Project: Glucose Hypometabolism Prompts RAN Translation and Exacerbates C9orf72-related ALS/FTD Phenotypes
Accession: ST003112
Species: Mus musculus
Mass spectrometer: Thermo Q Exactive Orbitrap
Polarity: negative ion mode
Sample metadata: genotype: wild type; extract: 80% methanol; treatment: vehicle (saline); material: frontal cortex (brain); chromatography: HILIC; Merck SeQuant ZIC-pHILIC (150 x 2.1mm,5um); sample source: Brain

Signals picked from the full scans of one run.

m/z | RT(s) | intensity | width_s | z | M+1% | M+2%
130.051 | 722 | 1.0e7 | 10 | 1 | 7 | 1
128.035 | 724 | 6.1e6 | 178 | - | - | -
174.054 | 724 | 1.2e6 | 7 | - | - | -
174.061 | 724 | 3.7e5 | 12 | - | - | -
89.024 | 725 | 5.6e6 | 7 | - | - | -
88.004 | 725 | 5.5e5 | 9 | - | - | -
426.022 | 727 | 2.4e6 | 13 | 1 | 11 | 3
131.035 | 727 | 4.2e5 | 14 | 1 | 4 | 8
333.059 | 728 | 8.6e5 | 11 | 1 | 12 | -
445.053 | 730 | 1.5e6 | 12 | 1 | 12 | -
130.087 | 730 | 6.0e5 | 21 | - | - | -
344.038 | 731 | 4.6e5 | 14 | 1 | 11 | -
89.024 | 732 | 4.9e6 | 7 | - | - | -
168.991 | 732 | 3.9e5 | 12 | - | - | -
155.002 | 735 | 1.8e6 | 18 | - | - | -
141.017 | 735 | 1.6e6 | 21 | - | - | -
606.074 | 737 | 3.2e6 | 12 | 1 | 19 | 5
347.040 | 737 | 2.1e6 | 10 | 1 | 10 | 2
191.020 | 737 | 1.3e6 | 21 | - | - | -
209.030 | 737 | 4.8e5 | 20 | 1 | 7 | -
404.060 | 737 | 3.2e5 | 6 | 1 | 12 | -
96.969 | 740 | 2.1e7 | 4 | - | - | -
78.959 | 740 | 1.2e6 | 4 | - | - | -
445.017 | 740 | 4.0e5 | 10 | 1 | 10 | -
272.018 | 741 | 1.2e6 | 9 | 1 | 6 | 3
288.997 | 741 | 4.4e5 | 11 | - | - | -
307.007 | 741 | 3.2e5 | 10 | - | - | -
132.946 | 742 | 3.5e5 | 5 | - | - | -
229.012 | 743 | 2.7e6 | 16 | 1 | 6 | 2
174.947 | 743 | 1.0e6 | 18 | - | - | -
156.991 | 743 | 5.0e5 | 19 | - | - | -
224.023 | 743 | 3.1e5 | 14 | 1 | 10 | -
96.969 | 745 | 5.0e7 | 9 | 1 | 0 | 1
194.946 | 745 | 4.6e7 | 14 | 1 | 0 | 2
176.936 | 745 | 1.4e7 | 14 | - | - | -
292.923 | 745 | 1.3e7 | 14 | 1 | 1 | 2
89.024 | 745 | 4.9e6 | 10 | - | - | -
326.989 | 745 | 1.7e6 | 14 | 1 | 6 | 3
414.846 | 745 | 7.1e5 | 14 | 1 | 6 | -
216.928 | 745 | 5.0e5 | 18 | - | - | -
314.905 | 745 | 3.8e5 | 28 | - | - | -
78.959 | 746 | 2.6e6 | 8 | - | - | -
390.900 | 746 | 1.4e6 | 15 | - | - | -
512.822 | 746 | 1.1e6 | 15 | 1 | 5 | 5
178.972 | 746 | 7.4e5 | 27 | 1 | 4 | -
88.004 | 746 | 5.7e5 | 13 | - | - | -
116.072 | 746 | 4.2e5 | 319 | 1 | 8 | -
132.946 | 746 | 4.0e5 | 10 | - | - | -
322.044 | 746 | 3.7e5 | 15 | 1 | 10 | -
412.882 | 746 | 3.7e5 | 28 | - | - | -
488.877 | 746 | 3.7e5 | 14 | - | - | -
610.799 | 746 | 3.5e5 | 19 | 1 | 8 | 9
117.019 | 750 | 1.4e7 | 13 | 1 | 4 | 1
88.004 | 750 | 5.3e5 | 5 | - | - | -
73.029 | 750 | 4.2e5 | 14 | - | - | -
245.007 | 751 | 4.6e5 | 13 | - | - | -
96.969 | 752 | 3.5e7 | 5 | - | - | -
147.030 | 752 | 1.1e7 | 13 | 1 | 5 | 1
89.024 | 752 | 4.9e6 | 14 | - | - | -
129.019 | 752 | 1.4e6 | 28 | 1 | 6 | -
259.022 | 752 | 6.9e5 | 18 | 1 | 6 | 22
356.999 | 752 | 3.5e5 | 15 | 1 | 9 | 6
124.040 | 752 | 3.5e5 | 118 | - | - | -
560.140 | 757 | 5.2e5 | 13 | 1 | 22 | 5
196.895 | 757 | 3.6e5 | 19 | - | - | -
334.880 | 763 | 6.0e5 | 35 | 1 | 5 | -
387.010 | 764 | 3.4e5 | 12 | 1 | 9 | -
289.033 | 765 | 9.8e5 | 12 | 1 | 8 | 2
89.024 | 767 | 4.6e6 | 9 | - | - | -
254.913 | 770 | 1.4e6 | 18 | - | - | -
207.014 | 770 | 1.0e6 | 42 | - | - | -
135.030 | 772 | 2.7e6 | 31 | 1 | 4 | -
314.880 | 772 | 6.7e5 | 14 | - | - | -
425.081 | 772 | 3.4e5 | 10 | 1 | 17 | 8
103.004 | 773 | 1.1e6 | 18 | 1 | 4 | -
252.924 | 774 | 4.0e5 | 13 | - | - | -
145.014 | 777 | 2.1e6 | 10 | 1 | 5 | -
101.024 | 777 | 9.8e5 | 31 | 1 | 5 | -
338.988 | 777 | 3.2e5 | 9 | 1 | 8 | -
89.024 | 778 | 4.4e6 | 9 | - | - | -
241.012 | 778 | 6.3e5 | 10 | 1 | 7 | -
155.002 | 780 | 1.6e6 | 35 | - | - | -
89.024 | 781 | 4.3e6 | 17 | - | - | -
132.973 | 783 | 4.8e5 | 6 | 1 | 5 | -
362.051 | 785 | 3.9e6 | 11 | 1 | 11 | 2
88.004 | 785 | 5.2e5 | 7 | - | - | -
230.991 | 785 | 4.1e5 | 14 | 1 | 6 | -
133.014 | 786 | 1.4e8 | 11 | 1 | 5 | 1
275.022 | 786 | 5.4e6 | 7 | 1 | 9 | 2
308.992 | 786 | 1.6e6 | 7 | 1 | 8 | 3
274.025 | 786 | 1.2e6 | 7 | 1 | 12 | 38
386.969 | 786 | 8.6e5 | 9 | 1 | 14 | -
89.024 | 787 | 4.6e6 | 10 | - | - | -
133.018 | 788 | 7.6e5 | 11 | 1 | 4 | -
565.047 | 791 | 2.4e6 | 14 | 1 | 19 | 5
89.024 | 792 | 4.2e6 | 6 | - | - | -
314.965 | 795 | 1.0e6 | 20 | 1 | 10 | 6
115.004 | 797 | 1.3e7 | 14 | 1 | 4 | 1
101.024 | 797 | 7.1e5 | 250 | - | - | -
71.014 | 797 | 6.6e5 | 20 | 1 | 4 | -
236.988 | 799 | 7.0e5 | 22 | 1 | 4 | 4
275.088 | 800 | 3.4e6 | 12 | 1 | 11 | 2
119.035 | 805 | 6.0e6 | 331 | - | - | -
89.024 | 805 | 4.8e6 | 5 | - | - | -
88.004 | 805 | 5.3e5 | 30 | - | - | -
259.022 | 806 | 2.1e6 | 13 | 1 | 7 | 2
337.000 | 808 | 3.1e5 | 10 | 1 | 7 | -
89.024 | 809 | 4.0e6 | 7 | - | - | -
611.144 | 811 | 7.8e5 | 13 | 1 | 24 | 10
89.024 | 814 | 3.9e6 | 11 | - | - | -
135.030 | 815 | 3.9e6 | 33 | 1 | 4 | -
207.014 | 815 | 1.6e6 | 20 | 1 | 7 | 2
89.024 | 817 | 4.1e6 | 5 | - | - | -
88.004 | 818 | 4.7e5 | 8 | - | - | -
247.057 | 819 | 4.2e5 | 12 | 1 | 9 | 4
184.985 | 821 | 3.5e5 | 21 | - | - | -
174.947 | 822 | 8.4e5 | 39 | - | - | -
252.924 | 825 | 7.8e5 | 33 | - | - | -
330.902 | 825 | 3.5e5 | 33 | 1 | 14 | 10
89.024 | 826 | 4.1e6 | 7 | - | - | -
234.914 | 827 | 3.5e5 | 34 | - | - | -
89.024 | 830 | 4.0e6 | 22 | - | - | -
236.023 | 831 | 1.5e6 | 12 | 1 | 7 | 4
89.024 | 839 | 4.4e6 | 20 | - | - | -
88.004 | 839 | 5.9e5 | 39 | - | - | -
124.040 | 839 | 3.6e5 | 9 | - | - | -
285.073 | 842 | 4.8e6 | 18 | 1 | 13 | 2
401.060 | 842 | 3.3e6 | 19 | 1 | 14 | 3
112.052 | 842 | 7.3e5 | 6 | - | - | -
205.035 | 842 | 6.2e5 | 35 | 1 | 9 | -
303.083 | 843 | 2.4e7 | 18 | 1 | 12 | 2
607.174 | 843 | 5.3e6 | 12 | 1 | 26 | 6
325.065 | 843 | 4.5e5 | 16 | 1 | 14 | -
130.087 | 845 | 6.1e5 | 56 | - | - | -
129.019 | 847 | 3.6e5 | 10 | - | - | -
353.004 | 848 | 7.9e5 | 14 | 1 | 8 | 3
112.052 | 852 | 6.7e5 | 52 | - | - | -
261.073 | 854 | 6.2e5 | 12 | 1 | 9 | 3
271.057 | 857 | 3.1e5 | 10 | 1 | 11 | -
289.068 | 858 | 1.2e6 | 12 | 1 | 11 | 2
247.057 | 858 | 6.0e5 | 10 | 1 | 9 | 3
89.024 | 859 | 3.7e6 | 9 | - | - | -
96.960 | 862 | 1.9e6 | 5 | - | - | -
89.024 | 863 | 4.0e6 | 12 | - | - | -
442.017 | 863 | 7.4e5 | 16 | - | - | -
166.975 | 863 | 6.0e5 | 12 | 1 | 3 | 14
88.988 | 863 | 5.8e5 | 21 | - | - | -
401.050 | 866 | 1.1e6 | 12 | 1 | 12 | 4
89.024 | 867 | 4.0e6 | 4 | - | - | -
88.004 | 869 | 5.2e5 | 13 | - | - | -
336.016 | 869 | 4.0e5 | 15 | 1 | 9 | 4
96.960 | 870 | 4.6e6 | 9 | - | - | -
194.927 | 870 | 9.5e5 | 8 | - | - | -
252.915 | 870 | 9.2e5 | 13 | - | - | -
174.937 | 870 | 7.7e5 | 13 | - | - | -
270.925 | 871 | 2.3e6 | 15 | - | - | -
348.902 | 871 | 8.9e5 | 15 | 1 | 15 | 12
89.024 | 873 | 4.1e6 | 8 | - | - | -
124.040 | 873 | 3.3e5 | 45 | - | - | -
89.024 | 878 | 4.0e6 | 16 | - | - | -
174.947 | 881 | 3.9e5 | 20 | - | - | -
306.076 | 883 | 6.9e5 | 20 | 1 | 10 | -
252.924 | 883 | 3.9e5 | 16 | - | - | -
138.971 | 885 | 7.7e6 | 12 | 1 | 2 | 4
179.014 | 890 | 4.0e5 | 110 | - | - | -
155.002 | 892 | 1.6e6 | 114 | - | - | -
145.098 | 894 | 8.7e5 | 17 | 1 | 6 | -
173.009 | 898 | 6.7e6 | 13 | 1 | 7 | 1
89.024 | 898 | 4.3e6 | 8 | - | - | -
129.019 | 898 | 2.3e6 | 14 | 1 | 6 | 1
88.004 | 898 | 5.1e5 | 25 | - | - | -
87.009 | 898 | 4.2e5 | 160 | - | - | -
191.020 | 899 | 4.5e7 | 40 | 1 | 7 | 1
111.009 | 899 | 1.7e6 | 31 | 1 | 7 | 1
179.014 | 899 | 4.3e5 | 10 | - | - | -
294.993 | 900 | 7.9e5 | 48 | 1 | 6 | 3
124.040 | 900 | 3.7e5 | 12 | - | - | -
112.052 | 902 | 6.8e5 | 25 | - | - | -
89.024 | 903 | 4.2e6 | 6 | - | - | -
372.970 | 908 | 1.2e6 | 48 | 1 | 13 | 5
130.087 | 908 | 5.7e5 | 14 | - | - | -
96.969 | 909 | 7.7e5 | 17 | - | - | -
88.004 | 909 | 5.3e5 | 19 | - | - | -
112.986 | 909 | 3.3e5 | 163 | - | - | -
205.035 | 911 | 8.6e5 | 13 | 1 | 6 | -
89.024 | 913 | 4.5e6 | 13 | - | - | -
130.087 | 916 | 5.8e5 | 18 | - | - | -
462.067 | 916 | 4.7e5 | 13 | 1 | 17 | 4
230.529 | 917 | 7.2e5 | 14 | 2 | 15 | -
89.024 | 920 | 3.7e6 | 8 | - | - | -
89.024 | 923 | 4.2e6 | 13 | - | - | -
96.969 | 923 | 6.7e5 | 6 | - | - | -
173.104 | 925 | 1.7e6 | 22 | 1 | 7 | -
112.052 | 925 | 6.5e5 | 8 | - | - | -
89.024 | 926 | 4.1e6 | 5 | - | - | -
88.004 | 927 | 5.2e5 | 80 | - | - | -
128.035 | 935 | 3.8e6 | 154 | - | - | -
112.052 | 935 | 7.0e5 | 125 | - | - | -
89.024 | 939 | 3.8e6 | 8 | - | - | -
89.024 | 957 | 3.4e6 | 7 | - | - | -
